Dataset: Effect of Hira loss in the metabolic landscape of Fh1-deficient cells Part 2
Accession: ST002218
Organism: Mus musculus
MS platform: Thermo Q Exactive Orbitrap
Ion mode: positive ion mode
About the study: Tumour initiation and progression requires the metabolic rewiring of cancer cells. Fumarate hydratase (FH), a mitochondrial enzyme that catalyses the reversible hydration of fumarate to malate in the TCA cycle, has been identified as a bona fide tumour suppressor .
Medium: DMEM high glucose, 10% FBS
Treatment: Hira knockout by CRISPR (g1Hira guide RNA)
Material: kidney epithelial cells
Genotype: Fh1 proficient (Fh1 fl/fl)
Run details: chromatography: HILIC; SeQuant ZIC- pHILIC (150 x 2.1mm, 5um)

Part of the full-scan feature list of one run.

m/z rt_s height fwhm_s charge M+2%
714.475 805 3.6e5 33 - -
188.176 805 3.5e5 82 - -
164.128 805 1.9e5 14 - -
831.195 805 1.8e5 14 - -
857.270 805 1.5e5 14 - -
590.089 805 1.4e5 9 - -
444.031 805 1.4e5 10 - -
259.092 805 1.3e5 6 - -
768.079 805 9.6e4 14 - -
262.907 806 1.7e5 26 - -
779.974 806 1.7e5 23 - -
779.245 806 1.5e5 26 - -
506.296 806 1.1e5 35 - -
706.655 807 1.3e5 11 - -
612.765 807 9.8e4 13 - -
714.893 810 4.8e5 15 - -
779.609 810 3.7e5 13 - -
779.426 810 3.5e5 6 - -
714.976 810 3.0e5 19 - -
779.792 810 2.8e5 23 - -
212.178 810 1.6e5 33 - -
744.862 810 1.4e5 10 - -
245.077 811 6.5e5 9 - -
285.069 811 3.9e5 9 - -
364.203 811 1.5e5 9 - -
474.175 811 1.4e5 8 - -
249.071 814 5.9e5 8 - -
262.888 814 1.9e5 8 - -
271.053 814 1.4e5 6 - -
467.997 814 1.4e5 14 - -
183.965 814 1.3e5 8 - -
714.810 815 5.6e5 11 - -
142.939 815 3.3e5 10 - -
212.182 815 1.3e5 10 - -
187.000 815 9.4e4 21 - -
857.571 816 1.7e5 17 - -
715.060 817 2.1e5 11 - -
744.588 817 1.9e5 15 - -
831.029 817 1.3e5 28 - -
262.897 817 9.5e4 9 - -
